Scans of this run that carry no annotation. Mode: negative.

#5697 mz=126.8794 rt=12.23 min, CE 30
{126.8795, 100} {52.9225, 7} {63.9973, 7}

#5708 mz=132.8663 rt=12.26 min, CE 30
{132.8663, 100} {89.1176, 2} {85.6222, 1} {68.8513, 1}

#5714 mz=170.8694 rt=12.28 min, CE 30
{126.8795, 100}

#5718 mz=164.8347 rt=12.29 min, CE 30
{164.8348, 100} {136.9306, 15} {151.2028, 1}

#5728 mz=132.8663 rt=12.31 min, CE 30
{132.8663, 100} {81.9635, 2} {75.2403, 2} {79.4661, 2} {90.5806, 1} {117.0677, 1} {71.7387, 1} {98.1864, 1} {73.7009, 1}

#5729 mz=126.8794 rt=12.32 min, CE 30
{126.8797, 100} {69.9644, 5}

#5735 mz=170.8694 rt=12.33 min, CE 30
{126.8795, 100}

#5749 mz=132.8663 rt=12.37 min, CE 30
{132.8663, 100} {123.7640, 2} {64.8261, 1}

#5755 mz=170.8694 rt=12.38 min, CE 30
{126.8794, 100}

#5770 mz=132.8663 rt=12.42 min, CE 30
{132.8663, 100} {65.5368, 1} {114.3313, 1}

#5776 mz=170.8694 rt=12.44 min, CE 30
{126.8795, 100}

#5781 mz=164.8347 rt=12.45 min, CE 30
{164.8347, 100} {136.9309, 18} {143.6716, 1} {138.4705, 1} {129.4639, 1}

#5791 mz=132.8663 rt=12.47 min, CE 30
{132.8663, 100} {90.9486, 2} {82.2090, 2} {76.1131, 2} {70.6524, 1}

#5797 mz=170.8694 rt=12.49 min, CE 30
{126.8795, 100}

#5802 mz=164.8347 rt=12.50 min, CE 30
{164.8348, 100} {136.9307, 18}

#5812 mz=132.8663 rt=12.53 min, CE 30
{132.8663, 100} {49.9995, 2} {104.0062, 2} {103.8576, 2} {78.8857, 2}

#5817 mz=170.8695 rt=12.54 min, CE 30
{126.8795, 100} {102.9554, 2}

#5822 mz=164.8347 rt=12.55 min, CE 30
{164.8347, 100} {136.9310, 16} {149.0070, 1}

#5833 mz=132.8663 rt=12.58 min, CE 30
{132.8663, 100} {77.5058, 2} {78.4998, 2}

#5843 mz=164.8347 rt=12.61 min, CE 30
{164.8347, 100} {136.9307, 16} {144.1562, 1} {141.0378, 1}

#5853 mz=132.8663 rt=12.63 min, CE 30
{132.8663, 100} {85.8217, 2} {69.7580, 2} {87.1336, 2} {114.3113, 2} {50.9007, 2}

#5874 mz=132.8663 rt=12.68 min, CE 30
{132.8663, 100} {90.4851, 2} {115.3445, 1} {52.1931, 1} {65.1213, 1}

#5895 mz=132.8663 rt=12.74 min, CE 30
{132.8664, 100} {125.0302, 2} {55.0195, 2} {51.9128, 2}

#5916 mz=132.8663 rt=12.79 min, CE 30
{132.8663, 100} {67.3086, 2} {52.2951, 2} {87.2857, 2}

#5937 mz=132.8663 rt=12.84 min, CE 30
{132.8663, 100} {56.4055, 2} {60.8549, 2} {69.9908, 2}

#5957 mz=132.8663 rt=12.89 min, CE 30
{132.8663, 100} {64.6341, 2}

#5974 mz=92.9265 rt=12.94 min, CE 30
{92.9262, 100}

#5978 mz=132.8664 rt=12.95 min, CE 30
{132.8663, 100} {94.9663, 2} {55.9957, 2} {102.9518, 2}

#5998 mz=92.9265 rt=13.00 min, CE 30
{92.9266, 100} {63.1374, 28} {62.0483, 22} {82.9648, 21}

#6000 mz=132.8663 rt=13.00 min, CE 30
{132.8662, 100} {54.4383, 2} {57.7646, 2} {68.8370, 2} {92.0943, 2}

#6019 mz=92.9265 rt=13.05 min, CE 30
{92.9264, 100} {65.5086, 15} {84.9336, 14} {73.9424, 12} {54.5884, 12} {79.6717, 11}

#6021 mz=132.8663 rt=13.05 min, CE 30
{132.8663, 100} {56.3682, 2} {119.8115, 2} {103.5341, 2} {59.5869, 2} {85.8781, 2}

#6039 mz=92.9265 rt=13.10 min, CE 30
{92.9265, 100} {86.4615, 18} {75.2237, 17} {62.9334, 17} {74.9884, 15}

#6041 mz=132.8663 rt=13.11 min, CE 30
{132.8662, 100} {107.0071, 2} {62.6061, 2} {96.1758, 2}

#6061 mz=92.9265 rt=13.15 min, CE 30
{92.9264, 100} {52.7210, 11}

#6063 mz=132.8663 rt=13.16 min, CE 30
{132.8662, 100} {77.8660, 2}

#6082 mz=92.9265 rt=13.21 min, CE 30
{92.9266, 100} {64.9349, 14}

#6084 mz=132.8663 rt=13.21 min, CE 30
{132.8663, 100} {83.0554, 2} {53.6130, 2} {54.6096, 2}

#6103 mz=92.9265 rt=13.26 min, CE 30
{92.9264, 100} {72.3234, 12}

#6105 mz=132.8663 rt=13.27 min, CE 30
{132.8662, 100} {65.5769, 2} {51.8031, 2} {107.8837, 2} {78.4624, 2} {115.2227, 2}

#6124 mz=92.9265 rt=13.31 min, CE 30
{92.9265, 100} {85.8504, 12} {87.8991, 10} {90.3459, 10}

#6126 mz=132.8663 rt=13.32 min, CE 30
{132.8663, 100} {126.8285, 2} {88.9120, 2}

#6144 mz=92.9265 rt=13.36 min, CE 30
{92.9264, 100} {51.3183, 10}

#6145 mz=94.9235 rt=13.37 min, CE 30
{94.9235, 100} {76.9686, 23} {77.2981, 11} {55.2235, 11}

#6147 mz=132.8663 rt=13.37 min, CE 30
{132.8663, 100} {51.7752, 3} {51.8450, 2}

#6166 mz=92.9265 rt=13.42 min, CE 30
{92.9266, 100} {61.1619, 13} {73.7775, 11}

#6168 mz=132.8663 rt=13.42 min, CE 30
{132.8664, 100} {52.0158, 2} {85.3297, 2} {51.3341, 2}

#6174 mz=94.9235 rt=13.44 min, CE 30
{94.9236, 100} {76.9687, 30}

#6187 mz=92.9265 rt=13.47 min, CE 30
{92.9264, 100} {76.3535, 10} {87.6150, 9} {80.3649, 9} {80.1620, 8}

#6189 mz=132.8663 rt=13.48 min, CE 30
{132.8663, 100} {123.8913, 2} {78.6126, 2} {54.3274, 2}

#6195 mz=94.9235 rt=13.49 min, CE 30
{94.9238, 100} {76.9684, 22} {67.0747, 12}

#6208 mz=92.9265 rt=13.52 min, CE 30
{92.9264, 100} {51.2287, 11} {50.6581, 9} {83.5683, 8}

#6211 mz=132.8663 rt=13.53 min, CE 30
{132.8663, 100} {107.8911, 3} {90.9903, 2} {52.9469, 2} {53.9564, 2}

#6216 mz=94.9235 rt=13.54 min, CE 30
{94.9236, 100} {76.9686, 14} {70.0804, 13}

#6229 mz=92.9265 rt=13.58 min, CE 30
{92.9264, 100} {62.2987, 11} {90.1085, 10}

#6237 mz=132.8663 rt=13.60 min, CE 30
{132.8664, 100} {114.5338, 2} {128.4346, 2} {98.7923, 2} {51.4028, 2}

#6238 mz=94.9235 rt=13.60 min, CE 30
{94.9238, 100} {76.9685, 39} {65.2451, 20} {92.1905, 20} {84.1917, 20} {50.4270, 20} {60.1415, 19}

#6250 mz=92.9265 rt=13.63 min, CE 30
{92.9264, 100} {53.2518, 10} {78.1368, 9} {79.9212, 9}

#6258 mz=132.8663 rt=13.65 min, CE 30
{132.8662, 100} {82.0902, 3} {112.2552, 3} {94.4107, 3} {72.2259, 3} {61.5795, 2} {50.5336, 2}

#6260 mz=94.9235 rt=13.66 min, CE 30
{94.9236, 100} {76.9685, 26} {62.5613, 16} {50.8755, 14}

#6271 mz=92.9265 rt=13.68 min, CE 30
{92.9264, 100} {80.8813, 8} {61.0604, 8}

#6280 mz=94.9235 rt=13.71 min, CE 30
{94.9239, 100} {76.9685, 19} {58.0132, 13}

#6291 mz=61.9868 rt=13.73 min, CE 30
{61.9868, 100} {53.9845, 1}

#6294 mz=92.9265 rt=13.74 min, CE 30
{92.9264, 100} {58.7527, 9} {72.8306, 9} {74.9945, 9} {71.3010, 8}

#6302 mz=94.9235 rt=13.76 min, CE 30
{94.9236, 100} {76.9684, 31} {91.7544, 15} {51.1154, 15}

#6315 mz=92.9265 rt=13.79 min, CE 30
{92.9264, 100} {77.1064, 12} {64.0132, 10} {71.9479, 9}

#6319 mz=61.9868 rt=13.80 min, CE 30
{61.9868, 100}

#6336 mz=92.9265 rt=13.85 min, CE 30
{92.9264, 100} {79.0450, 10} {83.6601, 8}

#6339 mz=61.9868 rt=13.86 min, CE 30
{61.9868, 100} {56.9773, 1}

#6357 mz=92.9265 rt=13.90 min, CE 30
{92.9265, 100} {83.6379, 10} {86.0577, 10} {85.2410, 10} {58.9637, 9} {80.1696, 9}

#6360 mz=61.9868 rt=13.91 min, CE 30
{61.9868, 100}

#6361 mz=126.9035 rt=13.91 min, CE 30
{126.9035, 100} {88.2147, 2} {81.8752, 1}

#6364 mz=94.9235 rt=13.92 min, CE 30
{94.9236, 100} {76.9688, 25}

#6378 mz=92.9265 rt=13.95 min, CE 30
{92.9266, 100} {70.2227, 10} {58.4608, 9} {75.7465, 9} {88.3671, 8} {73.6694, 8} {87.3653, 8}

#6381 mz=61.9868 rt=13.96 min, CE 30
{61.9868, 100}

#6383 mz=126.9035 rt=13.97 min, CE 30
{126.9035, 100} {99.8218, 1} {85.8088, 1} {96.5177, 1} {124.4574, 1} {93.0246, 1} {60.7831, 1} {71.6895, 1}

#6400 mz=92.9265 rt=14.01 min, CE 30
{92.9266, 100} {61.7448, 8} {56.8751, 8}

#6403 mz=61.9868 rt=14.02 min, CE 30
{61.9868, 100}

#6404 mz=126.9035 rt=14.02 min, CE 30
{126.9035, 100} {120.2409, 2} {120.0901, 1} {88.3988, 1} {73.0512, 1} {58.7234, 1} {124.2030, 1}

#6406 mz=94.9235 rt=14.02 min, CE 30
{94.9238, 100} {76.9687, 26}

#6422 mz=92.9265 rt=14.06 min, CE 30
{92.9264, 100} {50.2648, 8} {83.8347, 8} {59.0212, 8} {62.2711, 7} {60.6516, 7} {64.7063, 7}

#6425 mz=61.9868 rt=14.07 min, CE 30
{61.9868, 100}

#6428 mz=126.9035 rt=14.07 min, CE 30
{126.9035, 100} {51.9012, 1} {53.2648, 1}

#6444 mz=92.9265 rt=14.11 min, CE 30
{92.9266, 100} {70.6940, 9} {76.9017, 9}

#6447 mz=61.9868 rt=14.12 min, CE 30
{61.9868, 100}

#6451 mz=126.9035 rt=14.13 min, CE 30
{126.9035, 100} {94.0289, 1}

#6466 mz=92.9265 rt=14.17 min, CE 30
{92.9263, 100} {65.5016, 7} {82.8819, 7}

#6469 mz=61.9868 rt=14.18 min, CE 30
{61.9868, 100}

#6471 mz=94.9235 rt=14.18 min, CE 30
{94.9234, 100} {76.9683, 21}

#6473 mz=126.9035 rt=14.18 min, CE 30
{126.9034, 100}

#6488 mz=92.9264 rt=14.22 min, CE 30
{92.9266, 100} {65.6569, 10} {54.1389, 9} {72.6668, 8} {52.5393, 8}

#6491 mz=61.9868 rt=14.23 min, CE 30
{61.9868, 100}

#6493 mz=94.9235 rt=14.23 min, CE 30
{94.9235, 100} {76.9686, 44}

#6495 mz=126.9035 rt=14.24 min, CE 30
{126.9035, 100}

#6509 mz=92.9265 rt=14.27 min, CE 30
{92.9266, 100} {85.6537, 9} {85.5724, 8} {74.9938, 8} {68.6773, 7} {52.5173, 7} {52.9279, 7} {77.4860, 7}

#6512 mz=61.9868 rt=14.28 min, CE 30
{61.9868, 100}

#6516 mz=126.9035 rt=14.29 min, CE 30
{126.9035, 100} {60.9316, 1} {92.0698, 1}

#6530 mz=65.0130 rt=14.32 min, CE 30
{65.0130, 100} {55.6977, 1}

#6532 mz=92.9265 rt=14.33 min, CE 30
{92.9265, 100} {78.7955, 7} {61.6049, 7} {86.0184, 6} {56.7329, 6}

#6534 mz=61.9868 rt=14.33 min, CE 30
{61.9868, 100}

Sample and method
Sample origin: Homo sapiens
Instrument: Thermo Q Exactive Plus Orbitrap
Time: time point 3
Method: HILIC, negative mode
Material: jejunum lumen supernatant
Run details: factor: Time point 3
Dataset: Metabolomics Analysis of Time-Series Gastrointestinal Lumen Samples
